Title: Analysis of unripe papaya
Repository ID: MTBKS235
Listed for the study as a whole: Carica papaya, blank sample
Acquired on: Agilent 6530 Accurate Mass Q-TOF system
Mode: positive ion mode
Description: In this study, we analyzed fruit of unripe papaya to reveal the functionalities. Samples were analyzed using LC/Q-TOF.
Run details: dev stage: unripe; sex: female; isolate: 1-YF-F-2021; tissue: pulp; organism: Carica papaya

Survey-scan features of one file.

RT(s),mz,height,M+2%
2182,279.161,2.7e3,-
2182,419.477,2.3e3,-
2182,502.407,1.9e3,-
2182,658.819,1.9e3,-
2182,565.764,2.9e3,-
2182,644.482,2.3e3,-
2183,364.345,2.3e3,-
2183,643.805,2.7e3,-
2183,130.157,1.6e3,-
2183,758.218,3.9e3,-
2183,399.236,2.3e3,-
2183,591.425,2.1e3,-
2183,163.075,4.3e3,-
2183,421.319,2.5e3,-
2183,628.377,2.2e3,-
2183,392.289,2.1e3,-
2184,179.070,2.6e3,-
2184,839.626,2.3e3,-
2184,171.147,2.0e3,-
2184,149.022,4.4e3,-
2185,580.432,2.0e3,-
2185,686.191,1.7e3,-
2185,226.181,1.8e3,-
2185,759.224,2.8e3,-
2185,629.461,2.3e3,-
2185,629.133,2.2e3,-
2185,840.124,2.0e3,-
2185,130.158,1.9e3,-
2186,421.323,2.5e3,-
2186,752.563,1.7e3,-
2186,571.429,1.6e3,-
2187,628.379,2.5e3,-
2188,516.432,2.4e3,-
2188,629.803,1.6e3,-
2188,758.213,4.1e3,-
2188,760.225,2.3e3,-
2188,112.086,2.1e3,-
2188,327.251,1.7e3,-
2189,566.091,3.3e3,-
2189,540.444,2.6e3,-
2189,760.213,2.2e3,-
2189,658.489,2.0e3,-
2189,629.466,3.1e3,-
2189,643.808,2.9e3,-
2189,364.339,2.3e3,-
2189,373.089,2.0e3,-
2189,698.581,1.7e3,-
2189,752.555,1.6e3,-
2190,340.392,2.9e3,-
2190,291.193,1.8e3,-
2190,698.591,1.8e3,-
2190,171.147,2.3e3,-
2190,566.432,2.2e3,-
2190,172.098,1.7e3,-
2191,427.371,3.2e3,-
2191,555.175,4.4e3,-
2192,698.591,1.9e3,-
2192,270.280,2.6e3,-
2192,644.481,2.4e3,-
2193,163.075,4.7e3,-
2193,566.097,3.5e3,-
2193,427.377,3.2e3,-
2193,760.221,2.6e3,-
2193,239.128,4.1e3,-
2193,179.069,2.2e3,-
2193,629.138,2.7e3,-
2193,291.195,2.1e3,-
2194,565.759,3.9e3,-
2194,496.418,2.9e3,-
2194,392.288,1.9e3,-
2194,760.214,2.7e3,-
2194,839.625,2.3e3,-
2195,628.373,2.7e3,-
2195,172.100,2.1e3,-
2195,130.159,1.6e3,-
2196,566.088,3.2e3,-
2196,684.558,1.8e3,-
2197,758.219,3.9e3,-
2197,840.628,1.8e3,-
2197,163.132,2.8e3,-
2198,596.593,4.5e3,-
2198,421.320,2.2e3,-
2198,839.616,2.2e3,-
2198,566.425,1.9e3,-
2198,408.361,2.2e3,-
2198,698.581,1.7e3,-
2199,452.386,4.2e3,12
2199,629.131,2.5e3,-
2200,452.395,4.6e3,-
2200,163.078,3.5e3,-
2200,759.229,3.1e3,-
2200,643.807,2.6e3,-
2200,340.398,2.4e3,-
2200,214.178,1.9e3,-
2200,431.386,1.8e3,-
2201,208.168,5.3e3,-
2201,198.185,3.1e3,-
2201,101.072,1.7e3,-
2201,418.373,2.0e3,-
2201,761.226,1.6e3,-
2201,566.098,3.4e3,-
2201,644.480,2.1e3,-
2201,658.490,1.7e3,-
2201,398.230,5.8e3,-
2201,424.281,2.8e3,-
2201,377.228,2.6e3,-
2201,486.389,2.3e3,-
2202,171.149,2.2e3,-
2202,629.132,3.1e3,-
2202,445.384,2.8e3,-
2202,179.070,2.0e3,-
2203,760.217,2.9e3,-
2204,340.391,2.6e3,-
2204,312.361,1.6e3,-
2204,629.460,3.2e3,-
2204,408.364,5.1e3,-
2204,279.158,2.4e3,-
2204,698.582,1.9e3,-
2204,761.215,1.8e3,-
2204,644.146,2.8e3,-
2204,163.133,2.6e3,-
2204,130.159,1.7e3,-
2205,628.375,2.7e3,-
2205,565.759,3.6e3,-
2205,291.193,1.8e3,-
2206,629.799,2.2e3,-
2206,840.122,2.1e3,-
2206,596.593,5.8e3,-
2206,364.340,5.1e3,-
2206,758.217,4.5e3,-
2206,566.425,2.5e3,-
2206,347.313,1.8e3,-
2207,130.157,1.8e3,-
2208,629.455,3.6e3,-
2208,340.392,2.9e3,-
2208,421.319,1.8e3,-
2208,239.128,4.0e3,-
2208,432.191,3.8e3,46
2208,565.755,3.3e3,-
2209,364.342,3.2e3,-
2209,396.458,3.0e3,-
2209,244.194,2.8e3,-
2209,760.214,2.7e3,-
2209,624.623,2.9e3,-
2209,698.580,2.5e3,-
2209,115.085,1.8e3,-
2209,421.326,1.7e3,-
2209,684.199,1.7e3,-
2209,399.235,1.6e3,-
2209,434.195,1.8e3,-
2210,149.023,4.3e3,-
2210,840.135,2.2e3,-
2210,452.371,5.5e3,-
2210,565.764,4.1e3,-
2210,444.388,2.9e3,-
2210,130.050,1.6e3,-
2210,629.806,1.8e3,-
2211,596.601,5.6e3,-
2211,839.627,2.3e3,-
2211,489.401,2.3e3,-
2211,761.228,1.6e3,-
2212,398.230,5.1e3,-
2212,628.380,2.9e3,-
2212,453.377,2.8e3,-
2212,597.601,2.5e3,-
2212,417.349,2.5e3,-
2212,759.223,3.4e3,-
2212,516.428,1.8e3,-
2213,346.296,1.8e3,-
2213,493.397,1.6e3,-
2213,435.349,3.8e3,-
2213,566.436,2.5e3,-
2213,291.199,1.8e3,-
2214,489.403,2.4e3,-
2214,698.603,1.8e3,-
2214,516.433,1.7e3,-
2215,450.380,1.9e3,-
2215,279.164,2.4e3,-
2215,643.817,2.3e3,-
2215,625.639,2.0e3,-
2215,761.223,1.7e3,-
2215,565.773,3.5e3,-
2215,629.138,2.8e3,-
2215,229.204,1.6e3,-
2216,644.486,2.0e3,-
2216,566.104,4.0e3,-
2217,296.298,1.9e3,-
2217,624.630,3.7e3,-
2217,758.222,4.8e3,-
2217,759.230,3.8e3,-
2217,628.385,2.7e3,-
2217,453.385,2.5e3,-
2218,239.130,3.3e3,-
2218,392.294,1.9e3,-
2218,130.160,1.6e3,-
2218,163.072,3.2e3,-
2218,279.156,2.2e3,-
2218,840.132,2.5e3,-
2218,486.390,1.7e3,-
2218,565.765,3.6e3,-
2218,760.222,3.0e3,-
2218,629.806,2.2e3,-
2218,172.100,1.7e3,-
2219,566.092,3.5e3,-
2219,453.375,2.2e3,-
2219,418.369,1.8e3,-
2219,229.198,5.7e3,-
2219,245.192,3.2e3,-
2220,209.157,2.7e3,-
2220,198.184,3.6e3,-
2220,208.168,4.7e3,-
2220,424.279,2.2e3,-
2221,629.138,3.0e3,-
2221,839.619,2.4e3,-
2221,771.640,2.0e3,-
2221,431.377,2.0e3,-
2221,193.155,1.7e3,-
2221,191.144,1.6e3,-
2221,239.126,3.6e3,-
2221,435.345,2.6e3,-
2221,171.149,2.5e3,-
2221,59.060,2.5e3,-
2221,596.591,2.4e3,-
2221,193.151,1.6e3,-
2221,130.157,1.6e3,-
2221,163.133,2.7e3,-
2221,453.375,2.3e3,-
2221,408.305,1.8e3,-
2221,684.199,1.7e3,-
2221,418.364,1.6e3,-
2222,369.426,3.9e3,-
2222,396.452,1.7e3,-
2222,624.623,4.3e3,-
2222,629.457,3.6e3,-
2222,427.372,2.9e3,-
2222,566.426,2.1e3,-
2222,840.118,2.0e3,-
2222,431.381,1.8e3,-
2222,340.392,2.7e3,-
2222,644.140,2.4e3,-
2222,761.216,1.6e3,-
2223,115.084,1.9e3,-
2223,279.159,2.5e3,-
2223,198.187,1.8e3,-
2224,488.391,5.6e3,-
2224,758.215,4.7e3,-
2224,759.216,3.8e3,-
2224,130.050,1.8e3,-
2224,172.099,1.8e3,-
2224,179.070,1.8e3,-
2224,840.623,1.7e3,-
2224,392.287,1.9e3,-
2224,760.218,3.5e3,-
2224,399.236,1.6e3,-
2225,758.230,4.7e3,-
2225,369.431,3.6e3,-
2225,565.767,3.0e3,-
2225,629.142,2.5e3,-
2225,566.435,2.3e3,-
2226,398.237,3.8e3,-
2226,629.473,3.0e3,-
2226,435.343,2.0e3,-
2226,433.333,1.8e3,-
2226,121.051,1.7e3,-
2226,565.757,3.6e3,-
2226,839.619,2.3e3,-
2226,489.394,2.0e3,-
2226,758.216,4.4e3,-
2226,239.127,3.4e3,-
2227,556.434,1.6e3,-
2227,163.132,2.3e3,-
2227,427.381,3.2e3,-
2227,698.598,1.9e3,-
2228,566.424,2.2e3,-
2228,712.595,2.1e3,-
2228,643.807,1.7e3,-
2229,444.380,4.5e3,-
2229,628.377,3.2e3,-
2229,699.598,1.7e3,-
2229,644.482,1.7e3,-
2229,398.230,4.3e3,-
2229,629.456,3.7e3,-
2229,629.131,2.8e3,-
2229,698.584,2.8e3,-
2229,760.215,2.8e3,-
2229,392.286,2.3e3,-
2229,684.563,2.2e3,-
2229,840.122,2.0e3,-
2229,629.798,2.0e3,-
2229,291.196,1.8e3,-
2230,172.096,2.2e3,-
2230,130.158,1.7e3,-
2230,614.788,1.6e3,-
2230,445.383,1.9e3,-
2230,149.023,5.3e3,-
2231,427.372,4.0e3,-
2231,291.192,1.9e3,-
2231,279.158,2.8e3,-
2231,340.392,2.5e3,-
2231,624.626,3.0e3,-
2231,707.511,1.6e3,-
2231,417.356,1.6e3,-
2232,758.216,4.0e3,-
2232,839.623,2.5e3,-
2232,392.286,2.4e3,-
2232,179.069,2.1e3,-
2232,163.130,1.7e3,-
2232,227.180,1.7e3,-
2232,684.557,2.3e3,-
2232,614.464,2.1e3,-
2233,629.455,3.6e3,-
2233,392.294,2.7e3,-
2233,433.330,2.0e3,-
2233,414.357,1.7e3,-
2233,839.639,2.2e3,-
2233,566.434,1.9e3,-
2233,712.605,1.7e3,-
2233,644.150,1.7e3,-
2234,593.288,4.5e3,-
2234,244.194,4.4e3,-
2234,614.477,1.7e3,-
2234,593.280,4.0e3,-
2234,427.382,3.5e3,-
2234,698.598,2.9e3,-
2234,761.219,1.8e3,-
2234,516.430,1.7e3,-
2234,663.458,1.6e3,-
2234,628.385,3.9e3,-
2234,172.100,2.2e3,-
2234,179.071,1.9e3,-
2234,149.024,4.0e3,-
2234,417.365,1.6e3,-
2235,758.231,4.0e3,-
2235,444.385,3.3e3,-
2235,565.768,2.8e3,-
2235,629.142,2.7e3,-
2235,760.229,2.6e3,-
2235,629.809,1.6e3,-
2235,239.132,3.5e3,-
2235,624.636,2.6e3,-
2235,712.592,1.7e3,-
2235,398.232,4.3e3,-
2235,239.127,3.6e3,-
2235,629.135,2.5e3,-
2236,163.078,3.5e3,-
2236,839.625,2.2e3,-
2236,760.218,3.0e3,-
2236,565.759,2.8e3,-
2236,629.801,1.6e3,-
2236,516.423,1.7e3,-
2237,149.022,4.1e3,-
2237,279.159,2.5e3,-
2237,566.425,2.1e3,-
2237,433.329,1.9e3,-
2237,229.200,1.8e3,-
2237,840.128,1.8e3,-
2238,338.339,2.0e3,-
2238,712.588,1.9e3,-
2238,130.050,1.7e3,-
2238,565.759,2.9e3,-
2239,172.099,2.0e3,-
2239,759.222,3.7e3,-
2239,369.423,3.7e3,-
2239,628.372,3.0e3,-
2239,566.092,2.9e3,-
2239,614.784,1.9e3,-
2239,684.193,1.6e3,-
2240,244.189,3.3e3,-
2240,760.212,3.2e3,-
2240,629.807,1.7e3,-
2241,839.623,2.5e3,-
2241,488.399,4.8e3,-
2241,427.382,3.2e3,-
2241,444.393,2.4e3,-
2241,761.229,1.7e3,-
2241,226.183,4.2e3,-
2241,392.292,1.9e3,-
2241,172.103,1.9e3,-
2242,628.382,3.0e3,-
2242,624.628,2.0e3,-
2242,239.131,4.2e3,-
2242,565.763,2.5e3,-
2242,452.361,1.7e3,-
2242,758.217,4.8e3,-
2242,629.127,2.6e3,-
2242,433.336,1.9e3,-
2243,488.391,4.3e3,-
2243,489.402,1.6e3,-
2243,163.134,2.6e3,-
2243,684.197,1.8e3,-
2244,279.155,2.2e3,-
2244,566.424,2.1e3,-
2244,172.099,2.0e3,-
2244,489.391,1.6e3,-
2244,384.341,1.6e3,-
2245,628.368,3.0e3,-
2245,427.376,3.0e3,-
2245,433.326,1.7e3,-
2245,629.467,3.1e3,-
2245,149.022,3.1e3,-
